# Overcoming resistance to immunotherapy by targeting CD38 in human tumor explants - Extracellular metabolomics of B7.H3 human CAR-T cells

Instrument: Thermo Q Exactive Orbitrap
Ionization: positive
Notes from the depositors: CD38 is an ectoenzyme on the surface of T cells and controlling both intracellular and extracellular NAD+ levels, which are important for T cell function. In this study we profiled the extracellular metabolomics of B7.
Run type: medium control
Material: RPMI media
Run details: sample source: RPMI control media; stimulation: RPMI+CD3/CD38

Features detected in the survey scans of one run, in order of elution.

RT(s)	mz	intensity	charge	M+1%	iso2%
665	173.140	2.8e5	-	-	-
666	217.130	1.0e6	-	-	-
666	245.124	7.4e5	-	-	-
666	147.085	2.8e5	-	-	-
666	169.134	2.8e5	-	-	-
667	175.119	2.2e6	1	10	-
667	337.138	8.6e5	-	-	-
667	266.150	4.6e5	-	-	-
667	70.064	3.0e5	-	-	-
667	184.108	2.9e5	-	-	-
667	337.247	2.8e5	-	-	-
667	393.151	2.6e5	-	-	-
668	353.167	6.4e5	-	-	-
668	338.183	6.2e5	-	-	-
668	70.065	5.2e5	-	-	-
668	582.274	4.7e5	-	-	-
668	198.113	4.3e5	-	-	-
668	290.269	2.7e5	-	-	-
669	146.081	3.0e6	-	-	-
669	553.180	6.4e5	1	27	-
669	202.180	5.6e5	-	-	-
669	333.140	4.9e5	-	-	-
669	118.065	4.7e5	-	-	-
669	167.082	3.3e5	-	-	-
669	381.161	2.8e5	-	-	-
670	111.044	5.6e5	-	-	-
670	305.146	5.1e5	-	-	-
670	337.330	3.1e5	-	-	-
670	337.229	2.7e5	-	-	-
670	231.061	2.7e5	-	-	-
672	291.155	6.5e5	-	-	-
672	206.114	4.3e5	-	-	-
672	130.123	3.3e5	-	-	-
672	296.098	3.0e5	-	-	-
673	274.056	1.9e6	1	9	-
673	110.060	9.0e5	-	-	-
673	314.108	8.8e5	-	-	-
673	278.087	5.8e5	-	-	-
673	133.105	5.6e5	-	-	-
673	331.147	4.4e5	-	-	-
